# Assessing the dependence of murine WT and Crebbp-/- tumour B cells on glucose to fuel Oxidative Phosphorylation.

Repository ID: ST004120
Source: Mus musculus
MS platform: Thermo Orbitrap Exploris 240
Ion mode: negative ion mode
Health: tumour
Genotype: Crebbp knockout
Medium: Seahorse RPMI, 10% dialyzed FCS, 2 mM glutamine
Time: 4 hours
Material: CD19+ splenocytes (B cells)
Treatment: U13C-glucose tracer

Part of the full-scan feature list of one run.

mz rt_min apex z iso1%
337.051 8.23 9.0e4 - -
491.108 8.23 7.1e4 - -
192.023 8.23 6.1e4 - -
186.026 8.23 5.7e4 - -
484.104 8.23 5.4e4 - -
146.042 8.25 2.3e5 - -
145.014 8.25 7.2e4 - -
204.051 8.25 7.1e4 - -
184.002 8.25 6.5e4 - -
247.094 8.25 5.9e4 - -
201.040 8.25 4.3e4 - -
252.018 8.25 4.2e4 - -
154.087 8.25 3.7e4 - -
476.165 8.26 1.5e5 - -
267.072 8.26 1.3e5 - -
667.183 8.26 7.9e4 - -
326.125 8.26 4.6e4 - -
441.104 8.26 4.4e4 - -
329.112 8.28 6.2e5 1 16
78.959 8.28 3.8e5 - -
498.147 8.28 2.1e5 1 36
709.236 8.28 9.9e4 - -
307.115 8.28 9.0e4 - -
687.253 8.28 7.8e4 - -
520.129 8.28 6.3e4 - -
407.089 8.28 6.3e4 - -
540.200 8.29 1.7e5 1 20
659.231 8.29 1.2e5 1 47
489.143 8.29 9.8e4 - -
681.213 8.29 8.1e4 - -
304.115 8.29 5.9e4 - -
514.112 8.29 4.3e4 - -
351.094 8.31 3.3e5 1 17
723.266 8.31 7.7e4 - -
562.182 8.31 7.0e4 - -
373.076 8.31 4.5e4 - -
534.160 8.33 1.5e5 - -
695.244 8.33 1.4e5 - -
717.226 8.33 6.1e4 - -
512.178 8.33 4.0e4 - -
